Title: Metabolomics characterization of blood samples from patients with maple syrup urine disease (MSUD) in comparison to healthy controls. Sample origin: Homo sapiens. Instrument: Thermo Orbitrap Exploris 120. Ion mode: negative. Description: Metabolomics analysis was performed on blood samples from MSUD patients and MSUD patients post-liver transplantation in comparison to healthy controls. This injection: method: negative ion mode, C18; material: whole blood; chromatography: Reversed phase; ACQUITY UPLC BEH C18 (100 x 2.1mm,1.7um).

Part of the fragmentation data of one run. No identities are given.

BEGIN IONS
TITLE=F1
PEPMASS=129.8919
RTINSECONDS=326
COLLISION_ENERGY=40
102.9873 211
129.8917 999
END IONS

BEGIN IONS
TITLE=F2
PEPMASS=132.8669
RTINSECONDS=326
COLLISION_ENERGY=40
92.0248 111
99.9249 141
107.9342 58
115.9188 81
132.8660 999
END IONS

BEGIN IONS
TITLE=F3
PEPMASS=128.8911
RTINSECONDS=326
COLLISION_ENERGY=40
102.9876 19
128.8912 999
END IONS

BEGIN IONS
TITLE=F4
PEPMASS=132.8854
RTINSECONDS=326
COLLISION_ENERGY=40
92.0239 39
99.9244 36
107.0351 21
115.9190 31
132.8851 999
END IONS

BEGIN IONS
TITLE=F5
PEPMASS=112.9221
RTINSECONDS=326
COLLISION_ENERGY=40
68.9939 88
86.9922 90
102.9871 124
112.9221 999
END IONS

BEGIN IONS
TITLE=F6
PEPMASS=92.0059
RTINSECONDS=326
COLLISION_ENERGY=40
76.5717 999
79.5674 996
END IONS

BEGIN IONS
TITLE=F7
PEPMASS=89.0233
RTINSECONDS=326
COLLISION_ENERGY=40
71.0126 23
79.2177 11
87.0079 15
89.0233 999
END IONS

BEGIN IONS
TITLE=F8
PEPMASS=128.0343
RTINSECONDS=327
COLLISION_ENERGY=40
104.9210 152
128.0346 999
END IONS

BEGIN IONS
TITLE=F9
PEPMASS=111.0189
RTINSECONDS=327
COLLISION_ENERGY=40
58.0109 129
111.0190 999
END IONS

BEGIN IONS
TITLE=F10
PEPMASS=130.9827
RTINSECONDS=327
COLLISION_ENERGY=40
58.0310 286
73.9743 257
102.9877 999
115.9186 720
END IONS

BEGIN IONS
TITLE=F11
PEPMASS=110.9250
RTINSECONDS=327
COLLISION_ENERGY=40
50.4680 77
63.5665 55
88.4634 63
110.9249 999
END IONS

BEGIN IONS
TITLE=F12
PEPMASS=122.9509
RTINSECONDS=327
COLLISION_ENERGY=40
52.2951 224
94.9559 999
END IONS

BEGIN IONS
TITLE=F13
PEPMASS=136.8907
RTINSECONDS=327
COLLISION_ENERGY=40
61.9871 50
94.9301 280
96.9589 22
110.9249 999
136.8905 249
END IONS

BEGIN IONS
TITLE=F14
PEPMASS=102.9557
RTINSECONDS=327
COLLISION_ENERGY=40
74.9933 599
92.9592 999
END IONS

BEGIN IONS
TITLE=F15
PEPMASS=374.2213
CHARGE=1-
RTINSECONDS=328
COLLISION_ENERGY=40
53.9015 660
68.0031 999
71.7522 795
90.1620 838
151.3265 684
167.1422 690
237.4889 725
266.4497 747
END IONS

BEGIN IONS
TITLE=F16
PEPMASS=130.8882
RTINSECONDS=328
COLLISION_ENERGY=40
102.9874 27
130.8883 999
END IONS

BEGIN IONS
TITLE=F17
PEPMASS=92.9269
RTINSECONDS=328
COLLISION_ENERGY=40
56.8161 34
62.6182 31
65.6809 34
92.9270 999
END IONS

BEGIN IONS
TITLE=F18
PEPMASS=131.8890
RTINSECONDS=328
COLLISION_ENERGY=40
50.0786 52
56.4300 48
60.2844 48
80.5868 52
115.9196 95
131.8892 999
END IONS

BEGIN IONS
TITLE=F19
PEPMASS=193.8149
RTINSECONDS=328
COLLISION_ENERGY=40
61.9873 72
158.8459 99
160.8414 999
164.9631 25
193.8154 44
END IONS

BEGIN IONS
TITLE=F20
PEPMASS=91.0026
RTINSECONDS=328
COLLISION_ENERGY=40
59.6925 999
76.1085 888
END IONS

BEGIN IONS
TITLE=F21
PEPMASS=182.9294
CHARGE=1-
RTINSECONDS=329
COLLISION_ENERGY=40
61.9873 999
182.9294 536
END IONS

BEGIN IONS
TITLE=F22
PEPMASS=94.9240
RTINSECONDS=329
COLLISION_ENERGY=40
56.9035 54
78.9580 668
79.9564 114
94.9238 999
END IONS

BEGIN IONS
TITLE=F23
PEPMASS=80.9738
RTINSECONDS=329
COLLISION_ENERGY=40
80.9157 999
81.4061 20
END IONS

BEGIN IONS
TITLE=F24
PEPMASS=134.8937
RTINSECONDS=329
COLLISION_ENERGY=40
92.0238 35
99.9243 54
134.8928 999
END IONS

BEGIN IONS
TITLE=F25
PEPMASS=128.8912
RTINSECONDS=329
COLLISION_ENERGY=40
68.0225 7
102.9876 19
128.8913 999
END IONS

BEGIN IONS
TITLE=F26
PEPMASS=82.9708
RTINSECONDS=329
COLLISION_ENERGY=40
78.0422 864
80.0655 999
END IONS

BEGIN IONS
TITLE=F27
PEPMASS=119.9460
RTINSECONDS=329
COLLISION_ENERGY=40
61.9873 999
66.1200 49
76.9643 90
92.9589 693
96.1488 49
98.1972 56
END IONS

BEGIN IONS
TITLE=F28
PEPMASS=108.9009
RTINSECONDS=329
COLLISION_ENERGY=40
58.0433 775
108.9011 999
END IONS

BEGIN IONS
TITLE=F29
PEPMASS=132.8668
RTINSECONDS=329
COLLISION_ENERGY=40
92.0246 112
99.9245 105
107.0361 63
115.9192 101
132.8661 999
END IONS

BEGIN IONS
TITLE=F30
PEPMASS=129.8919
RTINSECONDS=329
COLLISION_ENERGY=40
61.9869 58
75.9023 49
102.9874 203
129.8920 999
END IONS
